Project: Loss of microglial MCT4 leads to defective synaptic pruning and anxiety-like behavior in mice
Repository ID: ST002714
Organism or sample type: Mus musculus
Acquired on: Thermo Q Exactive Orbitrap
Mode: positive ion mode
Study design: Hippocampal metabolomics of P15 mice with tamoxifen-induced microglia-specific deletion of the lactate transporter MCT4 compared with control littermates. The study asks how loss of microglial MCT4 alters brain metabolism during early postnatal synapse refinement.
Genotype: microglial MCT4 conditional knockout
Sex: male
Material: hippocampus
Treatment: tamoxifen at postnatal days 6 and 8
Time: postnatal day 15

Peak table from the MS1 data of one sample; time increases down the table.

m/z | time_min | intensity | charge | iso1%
84.284 | 2.51 | 6.2e3 | - | -
770.511 | 2.51 | 6.1e3 | - | -
81.505 | 2.51 | 5.0e3 | - | -
846.540 | 2.51 | 4.6e3 | 1 | 50
87.398 | 2.51 | 3.5e3 | - | -
410.849 | 2.51 | 3.1e3 | - | -
89.729 | 2.51 | 2.9e3 | - | -
101.074 | 2.51 | 2.8e3 | - | -
118.065 | 2.51 | 2.7e3 | - | -
426.373 | 2.51 | 2.2e3 | - | -
797.531 | 2.51 | 2.2e3 | - | -
398.327 | 2.51 | 2.2e3 | - | -
845.530 | 2.51 | 2.2e3 | - | -
385.253 | 2.51 | 2.2e3 | - | -
144.982 | 2.52 | 5.4e5 | - | -
265.159 | 2.52 | 3.7e3 | - | -
426.823 | 2.52 | 3.1e3 | - | -
146.981 | 2.52 | 2.5e5 | - | -
502.293 | 2.52 | 4.4e4 | 1 | 25
84.058 | 2.52 | 1.9e4 | - | -
408.363 | 2.52 | 4.7e3 | - | -
550.629 | 2.52 | 4.6e3 | - | -
379.300 | 2.52 | 2.3e3 | - | -
312.326 | 2.52 | 2.2e3 | - | -
105.042 | 2.53 | 2.0e5 | - | -
114.066 | 2.53 | 6.7e4 | - | -
90.977 | 2.53 | 1.6e4 | - | -
211.131 | 2.53 | 2.9e3 | - | -
101.068 | 2.53 | 2.5e3 | - | -
326.887 | 2.53 | 2.5e3 | - | -
89.507 | 2.54 | 9.3e3 | - | -
280.264 | 2.55 | 2.1e5 | 1 | 19
530.288 | 2.55 | 4.2e4 | 1 | 28
263.237 | 2.55 | 1.5e4 | 1 | 14
152.022 | 2.55 | 5.9e3 | - | -
345.282 | 2.55 | 3.0e3 | - | -
233.079 | 2.55 | 2.7e3 | - | -
245.227 | 2.55 | 2.4e3 | - | -
170.097 | 2.56 | 2.3e5 | - | -
526.293 | 2.56 | 1.2e5 | 1 | 29
110.020 | 2.56 | 1.1e5 | - | -
79.990 | 2.56 | 2.2e4 | - | -
274.873 | 2.56 | 7.0e3 | - | -
548.275 | 2.56 | 2.4e3 | - | -
242.248 | 2.57 | 2.5e4 | - | -
84.057 | 2.57 | 2.1e4 | - | -
336.326 | 2.57 | 4.1e3 | - | -
84.064 | 2.58 | 6.9e4 | - | -
84.508 | 2.58 | 3.4e4 | - | -
89.617 | 2.58 | 5.7e3 | - | -
746.513 | 2.58 | 2.9e3 | - | -
87.622 | 2.58 | 2.4e3 | - | -
305.248 | 2.58 | 3.5e4 | - | -
359.167 | 2.58 | 9.1e3 | - | -
397.347 | 2.58 | 7.2e3 | 1 | 39
418.238 | 2.58 | 3.5e3 | - | -
224.993 | 2.58 | 2.5e3 | - | -
81.729 | 2.58 | 2.3e3 | - | -
69.045 | 2.61 | 5.3e4 | - | -
228.233 | 2.61 | 7.4e3 | - | -
703.576 | 2.61 | 6.8e3 | - | -
352.322 | 2.61 | 3.7e3 | - | -
102.091 | 2.62 | 2.0e4 | - | -
84.057 | 2.62 | 2.0e4 | - | -
86.097 | 2.62 | 1.5e4 | - | -
110.522 | 2.62 | 1.1e4 | - | -
81.505 | 2.62 | 4.6e3 | - | -
428.270 | 2.62 | 3.0e3 | - | -
89.729 | 2.62 | 2.8e3 | - | -
172.957 | 2.62 | 2.8e3 | - | -
256.264 | 2.63 | 2.2e4 | - | -
412.242 | 2.63 | 2.9e3 | - | -
333.300 | 2.63 | 2.5e3 | - | -
89.617 | 2.64 | 5.8e3 | - | -
268.264 | 2.64 | 1.3e5 | 1 | 19
300.290 | 2.64 | 1.4e4 | - | -
101.068 | 2.64 | 3.3e3 | - | -
116.071 | 2.64 | 2.3e3 | - | -
796.621 | 2.64 | 2.3e3 | - | -
104.107 | 2.65 | 1.0e5 | 1 | 4
223.989 | 2.65 | 3.9e4 | - | -
729.591 | 2.65 | 3.0e4 | 1 | 52
83.058 | 2.65 | 1.6e4 | - | -
342.337 | 2.65 | 8.6e3 | - | -
796.586 | 2.65 | 6.8e3 | 1 | 62
156.042 | 2.65 | 6.7e3 | - | -
831.573 | 2.65 | 4.6e3 | - | -
118.123 | 2.65 | 4.1e3 | - | -
684.203 | 2.65 | 3.8e3 | - | -
704.579 | 2.65 | 3.6e3 | - | -
580.362 | 2.65 | 2.9e3 | - | -
81.988 | 2.65 | 2.6e3 | - | -
103.075 | 2.65 | 2.4e3 | - | -
782.570 | 2.66 | 4.7e5 | 1 | 50
768.555 | 2.66 | 2.9e5 | 1 | 46
732.555 | 2.66 | 2.9e5 | 1 | 44
105.042 | 2.66 | 2.4e5 | - | -
808.586 | 2.66 | 1.7e5 | - | -
758.570 | 2.66 | 1.5e5 | 1 | 47
734.570 | 2.66 | 1.4e5 | 1 | 42
